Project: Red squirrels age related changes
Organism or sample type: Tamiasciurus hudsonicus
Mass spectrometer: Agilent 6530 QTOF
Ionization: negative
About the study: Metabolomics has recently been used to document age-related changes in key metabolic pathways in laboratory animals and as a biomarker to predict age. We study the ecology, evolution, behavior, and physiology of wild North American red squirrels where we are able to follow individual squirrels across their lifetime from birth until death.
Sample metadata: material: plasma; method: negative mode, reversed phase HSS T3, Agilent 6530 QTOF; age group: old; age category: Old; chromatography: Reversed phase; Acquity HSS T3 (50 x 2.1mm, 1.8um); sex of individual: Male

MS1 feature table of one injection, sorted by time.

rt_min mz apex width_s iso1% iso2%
17.49 523.255 6.0e3 5 30 -
17.49 223.111 5.0e3 5 - -
17.49 270.056 5.0e3 6 24 6
17.49 141.128 4.6e3 5 13 -
17.49 317.092 2.9e3 6 19 -
17.49 313.997 2.6e3 6 - -
17.49 429.209 2.4e3 7 - -
17.49 225.107 2.3e3 5 - -
17.49 465.244 1.7e3 5 - -
17.50 375.275 1.1e4 4 23 -
17.50 311.999 3.3e3 6 - -
17.50 345.160 3.1e3 11 13 -
17.50 440.189 2.3e3 4 - -
17.51 323.112 3.1e3 6 - -
17.51 413.219 1.8e3 10 21 -
17.52 365.231 1.8e3 3 - -
17.52 285.207 2.3e3 6 22 -
17.52 365.225 1.9e3 5 - -
17.54 653.284 1.0e4 7 34 12
17.54 391.234 8.4e3 5 25 -
17.56 415.233 4.5e3 5 24 -
17.57 333.207 5.1e3 5 22 -
17.57 479.245 2.3e3 6 - -
17.57 329.154 2.2e3 6 - -
17.57 361.165 2.1e3 5 - -
17.58 687.288 2.7e3 13 38 -
17.58 692.319 2.1e3 35 - -
17.59 241.180 4.1e3 5 15 -
17.59 430.281 1.8e3 5 - -
17.62 671.293 6.4e3 10 44 -
17.62 323.199 6.4e3 4 17 39
17.63 355.210 7.3e3 5 21 -
17.63 345.176 3.8e3 4 - -
17.63 412.088 3.5e3 5 31 74
17.65 417.203 1.9e3 2 - -
17.66 415.216 2.8e3 5 - -
17.67 207.053 1.8e3 29 - -
17.67 509.262 2.2e3 3 32 -
17.67 102.956 1.7e3 30 - -
17.68 469.227 8.1e3 15 29 14
